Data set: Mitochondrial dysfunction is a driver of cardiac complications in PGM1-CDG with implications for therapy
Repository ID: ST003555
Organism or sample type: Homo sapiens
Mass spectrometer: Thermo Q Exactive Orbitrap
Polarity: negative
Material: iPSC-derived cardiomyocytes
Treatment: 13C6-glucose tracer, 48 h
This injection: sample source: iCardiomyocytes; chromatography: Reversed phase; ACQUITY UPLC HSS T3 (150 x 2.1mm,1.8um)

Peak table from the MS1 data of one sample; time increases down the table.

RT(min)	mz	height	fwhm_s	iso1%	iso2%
21.92	200.129	2.7e6	33	12	-
21.92	294.132	1.0e6	12	-	-
21.93	422.203	5.2e5	14	-	-
21.94	168.103	6.7e5	24	-	-
21.96	198.114	2.2e6	36	12	-
21.99	192.140	8.4e5	20	14	-
21.99	147.030	6.8e5	4	-	-
22.00	441.297	2.3e6	12	23	-
22.00	264.137	8.5e5	21	-	-
22.00	268.192	4.8e5	17	-	-
22.01	388.270	7.6e5	22	25	-
22.03	274.166	2.8e6	24	-	-
22.03	317.208	9.6e5	21	-	-
22.03	147.030	8.3e5	2	-	-
22.04	158.119	6.9e6	176	-	-
22.05	130.944	1.5e7	8	-	-
22.05	116.929	1.2e7	23	-	-
22.05	218.140	7.6e6	137	-	-
22.05	147.030	1.0e6	32	-	-
22.05	209.118	7.8e5	14	-	-
22.05	230.140	5.3e5	56	-	-
22.06	573.116	8.7e6	13	25	13
22.06	595.098	9.1e5	13	29	13
22.06	316.176	7.2e5	27	-	-
22.12	342.228	2.1e6	19	20	-
22.12	219.143	8.5e5	174	-	-
22.13	223.145	1.3e6	25	-	-
22.16	282.207	7.7e5	31	-	-
22.21	325.249	1.5e6	19	20	-
22.21	232.155	7.7e5	25	15	-
22.24	316.212	4.7e5	35	-	-
22.25	130.944	1.4e7	9	-	-
22.25	272.186	1.4e7	18	-	-
22.25	174.114	3.0e6	15	-	-
22.25	256.155	1.2e6	54	14	-
22.25	258.171	9.4e5	24	15	-
22.27	199.098	6.7e5	24	-	-
22.27	154.124	6.6e5	17	-	-
22.28	286.238	4.8e6	25	-	-
22.28	212.166	3.5e6	19	-	-
22.28	185.082	2.6e6	16	-	-
22.28	273.190	2.1e6	19	6	-
22.28	100.077	6.9e5	35	-	-
22.28	99.009	5.4e5	91	-	-
22.29	268.119	2.2e6	16	13	-
22.31	196.062	8.9e5	12	-	-
22.32	287.242	8.1e5	23	-	-
22.32	314.233	5.9e5	16	-	-
22.34	302.261	7.7e5	10	-	-
22.34	513.428	7.2e5	14	37	-
22.36	154.088	3.7e6	17	9	-
22.37	130.944	1.5e7	5	-	-
22.37	116.929	1.0e7	6	-	-
22.37	240.124	3.2e6	31	13	-
22.37	142.087	2.5e6	25	10	-
22.37	227.176	1.9e6	27	15	-
22.37	529.423	5.5e5	28	-	-
22.38	353.280	7.2e5	16	24	-
22.38	226.109	5.9e5	61	-	-
22.38	382.257	5.3e5	16	-	-
22.40	352.158	8.9e5	89	16	-
22.42	510.330	5.6e5	19	-	-
22.43	307.112	3.1e6	12	16	-
22.43	201.125	1.4e6	18	12	-
22.43	168.989	1.4e6	12	-	-
22.43	231.171	1.0e6	20	13	-
22.43	212.979	8.1e5	13	-	-
22.44	302.261	6.4e5	2	-	-
22.48	274.129	6.0e5	26	-	-
22.49	302.261	5.9e5	8	-	-
22.50	125.061	2.7e6	42	-	-
22.54	237.161	1.0e6	17	-	-
22.59	314.270	9.5e5	16	-	-
22.59	254.086	8.5e5	19	-	-
22.60	147.030	6.0e5	2	-	-
22.62	213.125	1.1e6	13	-	-
22.66	274.202	2.3e6	32	15	-
22.67	130.944	1.5e7	9	-	-
22.67	256.119	9.6e5	15	14	-
22.72	242.176	5.6e5	23	-	-
22.73	209.166	1.5e7	20	13	-
22.73	302.197	6.1e5	28	-	-
22.76	130.944	1.5e7	5	-	-
22.76	270.244	7.4e6	21	18	-
22.76	278.176	5.0e5	21	-	-
22.77	185.130	1.7e6	16	12	-
22.77	224.166	7.7e5	19	14	-
22.78	260.150	7.6e6	13	13	-
22.79	228.160	1.0e7	21	-	-
22.80	130.944	1.5e7	5	-	-
22.80	209.130	5.3e5	19	-	-
22.81	284.223	7.3e6	17	18	-
22.82	284.186	3.2e6	14	17	-
22.86	183.103	2.7e6	13	10	-
22.86	229.164	1.4e6	20	-	-
22.87	141.092	1.6e7	9	-	-
22.89	130.944	1.6e7	6	-	-
22.89	214.145	1.2e7	14	13	-
22.89	242.140	7.5e6	17	13	-
22.89	113.061	1.4e6	16	-	-
22.89	278.116	1.1e6	13	13	31
22.89	330.155	6.2e5	11	-	-
22.90	302.160	1.6e6	14	15	-
22.91	210.077	2.3e6	12	11	-
22.91	153.056	1.1e6	13	-	-
22.91	164.108	8.9e5	14	-	-
22.92	356.207	1.5e6	16	19	-
22.95	258.134	2.8e6	18	-	-
22.95	142.095	1.6e6	19	-	-
22.96	230.176	5.8e5	25	-	-
22.98	73.030	3.1e6	3	-	-
22.98	285.254	5.6e5	30	-	-
23.00	351.101	2.9e6	11	17	-
23.00	270.134	2.6e6	24	-	-
23.00	229.134	1.2e6	11	-	-
23.00	156.139	8.8e5	15	-	-
23.00	373.083	6.8e5	9	-	-
23.01	343.259	1.9e6	13	20	-
23.01	365.117	1.2e6	13	19	-
23.01	288.145	5.2e5	18	-	-
23.02	287.197	7.5e5	22	-	-
23.02	212.123	5.6e5	12	-	-
23.03	170.119	3.6e6	26	-	-
23.03	471.272	5.0e5	12	-	-
23.06	455.276	3.6e6	8	24	-
23.06	371.255	8.0e5	13	22	-
23.06	441.261	5.5e5	10	-	-
23.07	116.929	1.1e7	41	-	-
23.07	294.132	4.3e6	13	14	-
23.07	552.439	3.7e6	11	34	-
23.07	422.203	2.3e6	13	15	-
23.07	441.297	1.6e6	13	28	-
23.07	385.307	1.1e6	23	-	-
23.07	447.248	6.8e5	6	-	-
23.07	168.139	6.7e5	17	-	-
23.07	427.318	6.5e5	20	27	-
23.07	422.302	5.8e5	9	27	-
23.07	213.126	5.6e5	10	-	-
23.07	566.418	5.1e5	13	-	-
23.08	73.030	1.1e7	13	-	-
23.08	425.265	8.0e6	9	25	3
23.08	400.326	2.8e6	20	-	-
23.08	339.301	2.4e6	21	21	-
23.08	157.106	1.2e6	14	-	-
23.09	454.111	6.7e5	12	-	-
23.09	457.292	4.9e5	10	-	-
23.10	334.094	3.4e6	3	-	-
23.10	511.339	2.0e6	11	30	-
23.11	399.322	1.1e7	22	-	-
23.11	116.929	1.1e7	5	-	-
23.12	685.200	5.8e5	5	31	-
23.13	289.101	4.1e6	10	15	-
23.13	667.190	3.9e6	5	34	7
23.13	433.017	2.8e6	9	11	-
23.13	546.228	1.5e6	7	32	-
23.13	375.278	6.5e5	22	-	-
23.13	372.239	4.8e5	17	-	-
23.14	689.172	6.8e5	10	-	-
23.15	127.077	7.8e6	21	8	-
23.15	285.182	8.7e5	31	-	-
23.15	147.030	8.2e5	55	-	-
23.15	165.056	5.1e5	13	-	-
23.16	415.094	9.0e5	10	-	-
23.19	128.108	8.0e6	3	-	-
23.22	353.280	8.8e6	20	23	2
23.22	238.145	3.5e6	21	16	-
23.22	220.134	5.8e5	17	-	-
23.23	286.129	5.2e5	39	-	-
23.24	353.048	1.5e7	10	20	4
23.24	439.281	5.5e6	7	23	-
23.24	201.113	2.6e6	14	-	-
23.24	209.106	1.0e6	17	-	-
23.24	464.105	5.9e5	31	-	-
23.25	469.292	1.6e6	17	-	-
23.25	560.244	1.2e6	6	25	-
23.25	426.133	9.7e5	7	-	-
23.25	456.316	6.2e5	17	-	-
23.25	437.222	5.5e5	3	-	-
23.26	192.140	9.1e5	39	-	-
23.26	461.263	6.3e5	12	-	-
23.26	582.226	4.9e5	8	-	-
23.27	566.455	2.2e6	10	38	-
23.27	354.064	9.9e5	9	-	-
23.27	580.434	9.9e5	10	38	-
23.28	116.929	1.2e7	35	-	-
23.28	436.219	3.6e6	17	19	-
23.28	385.270	2.4e6	15	21	-
23.28	298.165	1.7e6	19	-	-
23.28	439.318	8.2e5	14	30	-
23.28	386.254	6.5e5	17	-	-
23.28	513.319	5.3e5	16	-	-
23.29	308.147	7.5e6	14	16	-
23.29	227.142	2.2e6	6	13	-
23.29	475.279	1.8e6	13	27	-
23.29	322.132	1.0e6	14	-	-
23.29	328.249	1.0e6	17	25	-
23.29	465.297	8.2e5	9	-	-
23.29	497.323	8.0e5	12	32	-
23.29	326.069	4.9e5	13	-	-
23.32	227.142	1.8e6	3	-	-
23.32	388.270	5.8e5	14	-	-
23.33	270.244	6.5e6	16	16	-
23.33	226.139	3.3e6	9	-	-
23.33	282.134	9.5e5	13	-	-
23.33	390.150	6.3e5	15	-	-
23.33	226.140	3.3e6	9	-	-
23.33	244.119	6.9e5	18	-	-
23.33	507.345	5.1e5	15	-	-
23.34	437.223	5.5e5	10	-	-
23.35	481.292	2.0e6	12	27	-
23.36	525.355	2.5e6	14	29	-
23.36	527.407	5.9e5	12	-	-
23.37	222.150	2.2e6	18	15	-
23.37	142.124	2.2e6	23	-	-
23.37	226.154	8.1e5	6	-	-
23.37	256.119	7.9e5	14	-	-
23.37	224.093	4.9e5	13	-	-
23.38	271.155	2.2e6	18	-	-
23.38	313.213	2.1e6	15	16	-
23.38	438.286	7.2e5	10	22	-
23.39	210.114	6.9e5	57	-	-
23.42	314.197	1.4e6	20	-	-
23.42	212.137	1.3e6	4	-	-
23.43	528.330	5.7e5	10	-	-
23.44	300.145	6.8e5	53	-	-
23.44	450.297	6.2e5	12	31	-
23.46	211.134	1.6e7	5	-	-
23.46	223.145	5.4e6	18	-	-
23.46	164.084	5.1e5	17	-	-
23.47	338.269	4.7e5	17	-	-
23.48	228.160	7.2e6	41	12	-
23.50	226.152	1.0e6	21	-	-
23.50	509.360	8.1e5	19	29	-
23.52	224.149	6.8e5	16	-	-
23.53	379.296	2.4e6	13	25	-
23.53	301.213	1.8e6	21	18	-
23.53	241.192	9.8e5	15	-	-
23.54	282.207	4.3e6	16	17	-
23.58	314.160	1.2e6	55	-	-
23.59	139.077	7.0e6	18	8	-
23.59	85.030	1.4e6	20	-	-
23.59	252.160	1.4e6	54	-	-
23.61	253.156	2.5e6	24	15	-
23.61	355.259	9.3e5	21	-	-
23.61	264.197	7.9e5	17	-	-
23.61	230.140	7.7e5	16	-	-
23.62	196.098	2.9e6	13	-	-
23.63	342.228	3.0e6	21	-	-
23.64	130.944	1.6e7	20	-	-
23.64	127.113	1.3e6	13	-	-
23.64	221.130	5.2e5	16	-	-
23.66	199.098	6.0e5	16	-	-
23.66	343.231	5.8e5	19	-	-
23.66	383.255	5.1e5	14	-	-
23.67	206.119	1.5e6	19	14	-
23.68	226.139	6.5e5	10	-	-
23.68	319.215	5.2e5	21	-	-
23.70	129.092	1.5e6	40	-	-
23.70	283.239	1.4e6	21	-	-
23.70	169.017	6.8e5	160	-	-
23.71	329.208	8.5e5	12	-	-
23.71	510.392	7.7e5	14	-	-
23.72	295.202	1.3e6	17	17	-
23.72	226.151	5.3e5	9	-	-
23.73	343.259	8.6e6	24	20	-
23.73	296.186	2.3e6	25	-	-
23.73	412.326	6.6e5	13	-	-
23.74	329.244	8.0e5	25	22	-
23.74	523.340	5.9e5	17	-	-
23.77	411.323	2.1e6	14	-	-
23.77	200.166	6.9e5	16	-	-
23.77	297.190	4.7e5	22	-	-
23.78	212.166	9.3e6	20	-	-
23.78	455.313	1.9e6	14	28	-
23.79	224.166	1.4e6	30	15	-
23.79	264.137	5.0e5	19	-	-
23.81	340.212	5.7e6	17	19	-
23.81	207.150	3.3e6	27	13	-
23.81	213.169	1.3e6	15	-	-
23.81	397.307	7.1e5	44	-	-
23.81	281.223	5.0e5	20	-	-
23.81	214.145	4.0e6	30	11	-
23.81	220.098	5.2e5	12	-	-
23.82	283.103	1.4e6	108	-	-
23.83	223.083	5.2e5	49	-	-
23.84	279.207	4.9e5	21	-	-
23.86	270.134	8.0e6	12	13	-
23.86	355.223	4.7e5	13	-	-
23.90	243.171	6.6e5	32	-	-
23.90	510.329	5.5e5	13	-	-
23.91	213.113	1.2e7	12	12	-
23.91	169.124	1.6e6	9	-	-
23.91	169.048	7.6e5	68	-	-
23.92	199.134	8.5e5	27	-	-
23.92	255.072	8.0e5	50	-	-
23.92	541.423	5.8e5	9	33	-
23.93	130.944	1.5e7	4	-	-
23.93	127.001	2.0e6	170	-	-
23.93	276.137	4.9e5	10	-	-
23.93	229.144	4.7e5	45	-	-
23.94	240.160	1.3e7	16	15	-
23.94	222.150	3.0e6	19	15	-
23.94	123.082	1.6e6	14	-	-
23.94	370.259	8.2e5	16	24	-
23.94	180.103	7.4e5	17	-	-
23.95	286.166	2.0e6	20	-	-
23.95	223.020	1.9e6	167	-	-
23.95	467.313	1.2e6	9	31	-
23.95	182.119	1.0e6	17	-	-
23.96	300.181	1.5e7	14	16	-
23.96	242.131	4.8e5	14	-	-
23.96	169.012	4.7e5	62	-	-
23.97	113.022	5.4e5	56	-	-
23.98	215.129	3.3e6	13	13	-
23.98	224.093	7.5e5	13	-	-
23.98	242.146	5.4e5	3	-	-
24.01	242.132	8.9e5	7	-	-
24.02	483.308	2.1e6	10	28	-
24.04	282.171	2.5e6	33	-	-
24.04	485.323	8.7e5	11	27	-
24.05	170.155	7.6e6	13	10	-
24.05	485.287	4.1e6	9	26	5
24.05	324.142	3.7e6	13	15	-
24.05	342.064	2.1e6	14	10	-
24.05	198.150	1.2e6	20	-	-
24.05	243.137	8.2e5	13	-	-
24.05	370.186	7.8e5	16	-	-
24.05	357.239	6.6e5	20	-	-
24.05	254.176	5.7e5	20	-	-
24.06	114.092	9.6e5	29	-	-
24.06	250.181	7.3e5	17	-	-
24.07	242.146	1.2e6	11	-	-
24.08	242.135	1.2e6	3	-	-
24.08	272.150	6.9e5	19	-	-
24.09	130.944	1.6e7	7	-	-
24.09	253.192	3.4e6	13	16	-
24.09	452.214	2.4e6	14	-	-
24.10	141.092	1.6e7	6	-	-
24.10	179.071	1.0e6	13	-	-
24.10	208.098	8.8e5	18	-	-
24.12	208.134	2.9e6	14	-	-
24.12	242.133	1.3e6	10	-	-
24.12	494.334	6.8e5	11	-	-
24.12	525.428	5.5e5	7	-	-
24.13	366.262	1.1e6	11	-	-
24.14	116.929	8.8e6	24	-	-
24.14	294.170	4.0e6	11	18	-
24.14	241.156	7.3e5	15	-	-
24.15	251.132	1.2e6	11	-	-
24.16	130.944	1.7e7	7	-	-
24.16	274.202	3.9e6	12	15	-
24.16	223.145	3.0e6	10	17	-
24.16	209.067	2.8e6	48	-	-
24.16	526.166	7.3e5	10	30	-
24.17	328.212	2.4e6	11	19	-
24.17	270.207	1.5e6	9	-	-
24.17	223.095	9.4e5	12	-	-
24.20	330.228	1.9e6	11	19	-
24.21	268.192	2.4e6	12	17	-
24.21	337.285	1.1e6	50	19	-
24.22	385.307	2.7e6	12	25	-
24.23	73.030	1.3e7	3	-	-
24.23	242.135	5.4e5	4	-	-
24.24	269.088	1.6e7	55	9	7
24.24	298.202	6.6e6	11	15	-
24.24	270.088	1.8e6	50	-	-
24.24	358.223	9.1e5	16	23	-
24.24	437.222	7.6e5	2	-	-
24.24	281.187	6.8e5	19	-	-
24.24	297.218	5.8e5	14	-	-
24.26	271.174	6.4e5	22	-	-
24.27	302.197	2.3e6	8	18	-
24.27	227.142	2.0e6	3	-	-
24.27	511.412	5.1e5	10	36	-
24.28	308.147	1.6e7	34	16	-
24.28	297.181	1.6e6	15	17	-
24.28	294.132	1.2e6	30	-	-
24.28	552.438	4.9e5	13	-	-
24.29	116.929	1.1e7	10	-	-
24.29	100.934	8.7e6	6	-	-
24.29	270.171	4.2e6	27	-	-
24.29	469.328	2.2e6	14	29	-
24.29	455.312	2.2e6	25	27	-
24.29	441.333	7.2e5	9	-	-
24.29	439.281	5.9e5	23	-	-
24.29	481.292	5.3e5	5	-	-
24.30	453.277	9.4e5	7	-	-
24.30	450.235	5.3e5	22	-	-
24.30	336.148	4.9e5	22	-	-
24.31	469.292	4.3e6	15	26	-
24.31	495.344	1.4e6	22	28	-
24.31	438.216	1.0e6	17	-	-
24.31	509.324	5.4e5	17	-	-
24.31	418.263	5.3e5	7	-	-
24.31	586.335	4.7e5	10	-	-
24.32	436.219	1.5e7	15	-	-
24.32	227.142	5.8e6	3	-	-
24.32	225.156	1.4e6	5	-	-
24.32	493.328	9.2e5	13	-	-
24.32	439.318	6.4e5	10	-	-
